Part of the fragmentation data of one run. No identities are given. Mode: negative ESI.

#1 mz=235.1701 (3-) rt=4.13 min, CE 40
strong (>30%): 220.1468
medium (5-30%): 61.9881 190.8485 208.8592 235.1698
weak (<5%): 99.9255 115.9207 133.0141 170.6210 177.0920 178.0995 205.1239 220.1221

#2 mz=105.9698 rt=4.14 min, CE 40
strong (>30%): 59.9963 78.9589
medium (5-30%): 64.0191 65.0144
weak (<5%): 105.9700

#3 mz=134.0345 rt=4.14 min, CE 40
strong (>30%): 107.0362
medium (5-30%): 92.0254
weak (<5%): 65.0143

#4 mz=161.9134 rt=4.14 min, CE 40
strong (>30%): 115.9206
medium (5-30%): 161.9136

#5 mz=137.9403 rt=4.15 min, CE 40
strong (>30%): 108.0216 111.9374
medium (5-30%): 137.9405
weak (<5%): 80.0265 91.0186 92.0265

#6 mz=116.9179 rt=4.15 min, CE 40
strong (>30%): 99.9257

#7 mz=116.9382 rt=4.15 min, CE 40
strong (>30%): 99.9257

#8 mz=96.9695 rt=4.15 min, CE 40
strong (>30%): 78.9590
medium (5-30%): 78.9666 96.9693

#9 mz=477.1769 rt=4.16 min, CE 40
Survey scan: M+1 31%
strong (>30%): 134.0471 166.0542
medium (5-30%): 79.9570
weak (<5%): 389.7843

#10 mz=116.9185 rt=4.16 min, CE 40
strong (>30%): 99.9256

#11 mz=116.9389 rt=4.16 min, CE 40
strong (>30%): 99.9256

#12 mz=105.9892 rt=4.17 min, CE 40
strong (>30%): 59.9963 78.9589
medium (5-30%): 64.0191 65.0144 105.9893

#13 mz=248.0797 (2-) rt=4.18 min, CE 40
strong (>30%): 184.0015 248.0799
medium (5-30%): 79.9572 176.9937 184.5037
weak (<5%): 50.6243 71.9273 102.8916 161.0008 179.1852 180.1399 188.2412 191.0101 304.2831

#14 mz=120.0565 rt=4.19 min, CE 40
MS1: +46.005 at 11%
strong (>30%): 93.0344 120.0566

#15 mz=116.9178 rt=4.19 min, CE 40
strong (>30%): 99.9257

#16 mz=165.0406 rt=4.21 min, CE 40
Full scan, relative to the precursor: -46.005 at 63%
strong (>30%): 79.9572 149.0093
medium (5-30%): 74.9906 121.0294 165.0410
weak (<5%): 80.9651 91.0217 93.0009 147.8927

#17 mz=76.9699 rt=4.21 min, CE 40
strong (>30%): 76.9699
weak (<5%): 59.9671 59.9851

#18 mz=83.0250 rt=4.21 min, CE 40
strong (>30%): 83.0250
medium (5-30%): 55.0185

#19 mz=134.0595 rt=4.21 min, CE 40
strong (>30%): 107.0362
medium (5-30%): 92.0253

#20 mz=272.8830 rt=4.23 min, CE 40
strong (>30%): 116.9283
medium (5-30%): 61.9880 99.9256 272.8828

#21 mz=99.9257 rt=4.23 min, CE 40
strong (>30%): 99.9257
medium (5-30%): 58.0296
weak (<5%): 51.0281 88.0504

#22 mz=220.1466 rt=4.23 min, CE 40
strong (>30%): 220.1469
medium (5-30%): 148.0525 205.1231
weak (<5%): 86.0775 202.8506

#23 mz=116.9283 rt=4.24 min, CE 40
strong (>30%): 100.9258

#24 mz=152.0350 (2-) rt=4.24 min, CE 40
strong (>30%): 152.0346
medium (5-30%): 79.9573 80.9651 106.9807 122.0374 137.0192
weak (<5%): 68.2558 74.0246 90.9234 98.8597 108.9339 202.0045 234.2851 265.9623

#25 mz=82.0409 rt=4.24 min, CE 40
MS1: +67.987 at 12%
strong (>30%): 82.0409
medium (5-30%): 64.6849 64.8299

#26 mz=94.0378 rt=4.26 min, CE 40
strong (>30%): 76.9699 94.0377
medium (5-30%): 66.0348 75.9900

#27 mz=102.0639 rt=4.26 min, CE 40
strong (>30%): 73.0293 102.0637
medium (5-30%): 61.9880

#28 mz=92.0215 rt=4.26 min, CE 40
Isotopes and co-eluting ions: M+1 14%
strong (>30%): 75.9901
medium (5-30%): 59.9669 60.9665 65.0144 74.9906 75.9941 92.0210 92.0255

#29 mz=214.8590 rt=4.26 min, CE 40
strong (>30%): 114.9339 116.9282 197.8564 214.8591
weak (<5%): 61.9117 97.0253 169.8095

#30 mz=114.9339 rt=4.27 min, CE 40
strong (>30%): 114.9340
medium (5-30%): 97.9312
weak (<5%): 57.0191 59.0135 71.0138 71.0501 98.8803 102.9519

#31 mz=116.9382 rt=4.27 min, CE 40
strong (>30%): 99.9257

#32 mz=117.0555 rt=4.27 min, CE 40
strong (>30%): 99.9256
weak (<5%): 100.9258

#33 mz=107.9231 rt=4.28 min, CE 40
strong (>30%): 99.9257
medium (5-30%): 90.9232 100.9255
weak (<5%): 65.0141 96.0982 107.9231

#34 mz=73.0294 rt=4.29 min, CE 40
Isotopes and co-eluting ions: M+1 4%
strong (>30%): 73.0294
weak (<5%): 58.0059

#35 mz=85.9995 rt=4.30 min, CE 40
strong (>30%): 85.9995
weak (<5%): 59.9157 65.9005

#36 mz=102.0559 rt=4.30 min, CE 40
strong (>30%): 73.0293 102.0557
medium (5-30%): 68.1214
weak (<5%): 78.4654

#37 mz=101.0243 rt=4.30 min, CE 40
strong (>30%): 56.9953 57.0343 101.0243

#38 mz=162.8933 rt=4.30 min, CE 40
strong (>30%): 162.8933
medium (5-30%): 116.9207 145.8904
weak (<5%): 51.9748 73.0114 78.9588 89.0425 118.8739 119.0500 121.0518 135.0452 135.9441 147.0306 148.0529

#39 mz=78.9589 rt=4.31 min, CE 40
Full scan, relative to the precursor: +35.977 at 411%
strong (>30%): 78.9590
weak (<5%): 78.9189 79.0299

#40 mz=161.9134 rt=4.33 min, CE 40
strong (>30%): 115.9206
medium (5-30%): 161.9136
weak (<5%): 144.8914

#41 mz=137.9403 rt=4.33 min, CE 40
strong (>30%): 108.0216 111.9373
medium (5-30%): 137.9406
weak (<5%): 91.0187 92.0267

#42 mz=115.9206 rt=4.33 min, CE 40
strong (>30%): 99.9257
medium (5-30%): 74.0247 115.9206

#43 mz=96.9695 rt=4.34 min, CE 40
strong (>30%): 78.9590
medium (5-30%): 78.9665 96.9696

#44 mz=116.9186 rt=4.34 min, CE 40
strong (>30%): 99.9257

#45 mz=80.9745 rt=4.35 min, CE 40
strong (>30%): 78.9589 80.9745
medium (5-30%): 62.9638
weak (<5%): 65.0142

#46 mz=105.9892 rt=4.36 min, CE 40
strong (>30%): 59.9963 78.9589
medium (5-30%): 64.0191 65.0143 105.9893
weak (<5%): 55.9020 93.9240

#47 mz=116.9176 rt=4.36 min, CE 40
strong (>30%): 99.9257

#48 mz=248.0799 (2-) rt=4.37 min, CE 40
strong (>30%): 184.0017 248.0799
medium (5-30%): 79.9571 176.9935 184.5042 229.0750 304.2840
weak (<5%): 61.6839 62.8417 102.2276 191.0095 287.0376 314.0922 451.5839

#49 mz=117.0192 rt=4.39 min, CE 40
strong (>30%): 99.9257

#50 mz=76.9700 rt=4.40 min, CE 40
strong (>30%): 76.9699
weak (<5%): 59.9670 59.9850

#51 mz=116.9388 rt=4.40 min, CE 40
strong (>30%): 99.9257

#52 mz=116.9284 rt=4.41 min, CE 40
strong (>30%): 100.9258

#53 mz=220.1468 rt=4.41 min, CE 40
strong (>30%): 220.1472
medium (5-30%): 148.0527 205.1233
weak (<5%): 55.0189 55.0389 55.0442 55.0469 71.9508 105.9525 134.0695

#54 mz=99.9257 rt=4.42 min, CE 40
strong (>30%): 99.9257
medium (5-30%): 58.0296

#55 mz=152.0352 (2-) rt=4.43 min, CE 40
strong (>30%): 152.0346
medium (5-30%): 122.0374 137.0192
weak (<5%): 61.0806 79.9571 80.9647 82.9297 90.9231 106.9802 108.9339 114.7484 135.0324 206.7281 232.6662

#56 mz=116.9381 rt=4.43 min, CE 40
strong (>30%): 99.9257

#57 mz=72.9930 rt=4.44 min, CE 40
strong (>30%): 72.9931
medium (5-30%): 63.9287 71.0138

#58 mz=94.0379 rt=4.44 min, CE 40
strong (>30%): 76.9700 94.0378
medium (5-30%): 66.0348
weak (<5%): 74.0109 75.9900

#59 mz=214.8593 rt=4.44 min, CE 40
strong (>30%): 114.9340 116.9284 197.8566 214.8594
weak (<5%): 97.9318 99.9255 102.9118 171.0774

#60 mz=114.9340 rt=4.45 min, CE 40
strong (>30%): 114.9340
medium (5-30%): 97.9312
weak (<5%): 71.0502

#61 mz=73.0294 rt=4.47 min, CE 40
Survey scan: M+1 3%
strong (>30%): 73.0294
weak (<5%): 71.0138

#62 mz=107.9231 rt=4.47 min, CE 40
strong (>30%): 99.9257
medium (5-30%): 90.9234 100.9257
weak (<5%): 59.9965 65.0144

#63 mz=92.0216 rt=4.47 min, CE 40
strong (>30%): 74.9906 75.9902
medium (5-30%): 59.0135 59.9670 60.0169 60.9665 65.0144 75.9943 92.0208

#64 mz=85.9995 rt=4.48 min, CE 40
strong (>30%): 85.9995
weak (<5%): 77.9627

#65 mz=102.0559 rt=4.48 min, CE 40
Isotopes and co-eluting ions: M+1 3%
strong (>30%): 73.0294 102.0560
medium (5-30%): 84.0456
weak (<5%): 50.9093

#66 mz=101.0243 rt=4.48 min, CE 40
strong (>30%): 57.0343 101.0239

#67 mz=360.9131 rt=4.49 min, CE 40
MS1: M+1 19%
strong (>30%): 99.9256 116.9284 200.8587
medium (5-30%): 83.0464 110.9494 137.0294 213.9328 231.9246 359.1794

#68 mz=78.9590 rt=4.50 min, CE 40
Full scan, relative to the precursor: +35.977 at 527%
strong (>30%): 78.9590
medium (5-30%): 78.9188

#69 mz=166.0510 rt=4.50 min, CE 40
strong (>30%): 79.9573 166.0542
weak (<5%): 68.9957 80.9651

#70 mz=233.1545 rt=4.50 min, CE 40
strong (>30%): 98.9390 113.9261 233.1546
medium (5-30%): 196.9757
weak (<5%): 97.0656 125.9338 179.9533

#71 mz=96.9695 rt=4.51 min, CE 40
strong (>30%): 78.9590
medium (5-30%): 78.9667 96.9696

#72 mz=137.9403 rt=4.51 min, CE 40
strong (>30%): 108.0215 111.9373
medium (5-30%): 137.9402
weak (<5%): 91.0186

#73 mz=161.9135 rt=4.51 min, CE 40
strong (>30%): 115.9206
medium (5-30%): 161.9136

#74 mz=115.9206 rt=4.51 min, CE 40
strong (>30%): 99.9257
medium (5-30%): 115.9206
weak (<5%): 74.0247

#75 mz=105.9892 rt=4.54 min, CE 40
strong (>30%): 59.9963 78.9590
medium (5-30%): 64.0191 65.0144 105.9892
weak (<5%): 70.0500

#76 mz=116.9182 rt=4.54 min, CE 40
strong (>30%): 99.9257

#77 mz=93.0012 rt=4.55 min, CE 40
strong (>30%): 73.0114 74.9906 76.9875 93.0015
medium (5-30%): 65.0395

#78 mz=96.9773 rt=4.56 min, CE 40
strong (>30%): 78.9590
medium (5-30%): 78.9666 96.9773
weak (<5%): 76.9699

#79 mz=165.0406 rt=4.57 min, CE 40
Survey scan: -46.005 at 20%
strong (>30%): 79.9573 149.0094
medium (5-30%): 74.9906 80.9651 121.0294 165.0410
weak (<5%): 91.0220 91.0399 93.0011 93.0343

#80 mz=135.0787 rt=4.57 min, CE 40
strong (>30%): 55.0187 69.0345 87.0451
medium (5-30%): 85.0294

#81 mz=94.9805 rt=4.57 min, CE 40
strong (>30%): 77.9695
medium (5-30%): 78.9590

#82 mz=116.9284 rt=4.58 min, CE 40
strong (>30%): 100.9258

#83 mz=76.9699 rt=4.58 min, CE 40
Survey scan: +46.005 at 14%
strong (>30%): 76.9699
weak (<5%): 59.9670 59.9851

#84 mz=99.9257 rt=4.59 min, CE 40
strong (>30%): 99.9257
medium (5-30%): 58.0295

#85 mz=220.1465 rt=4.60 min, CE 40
strong (>30%): 220.1470
medium (5-30%): 148.0527 150.0228 205.1232
weak (<5%): 55.0363 55.0443 55.0468 66.8851 93.9326 134.0691 163.9979 202.8508

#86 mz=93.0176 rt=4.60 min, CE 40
strong (>30%): 65.0395 73.0113 74.9906 76.9875

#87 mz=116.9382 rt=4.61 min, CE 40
strong (>30%): 99.9257

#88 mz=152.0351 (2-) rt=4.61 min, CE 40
strong (>30%): 122.0373 152.0345
medium (5-30%): 137.0194
weak (<5%): 65.7132 78.2637 78.9587 79.9570 80.9650 90.9229 106.9800 127.0645 144.8553 232.6598 304.2785

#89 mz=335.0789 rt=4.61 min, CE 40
strong (>30%): 99.9257 116.9284 200.8588
weak (<5%): 129.0189 199.8510

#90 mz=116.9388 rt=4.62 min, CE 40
strong (>30%): 99.9256
weak (<5%): 100.9252

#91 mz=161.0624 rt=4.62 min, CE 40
strong (>30%): 113.0413 115.9205 161.0621
medium (5-30%): 85.0292 131.0520 143.8896
weak (<5%): 59.0135 60.9928 116.9282 143.0343 144.8909

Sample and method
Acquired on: Thermo Q Exactive HF-X Orbitrap
Preparation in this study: Tissue (10 mg) extracted in 80% methanol with heavy-labelled internal standards; HILIC ZIC-pHILIC pH 9; Q Exactive HF-X, positive/negative polarity switching, full MS; pooled QC injected regularly.
Run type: pooled QC
Method: data-dependent MS/MS, negative mode
Sample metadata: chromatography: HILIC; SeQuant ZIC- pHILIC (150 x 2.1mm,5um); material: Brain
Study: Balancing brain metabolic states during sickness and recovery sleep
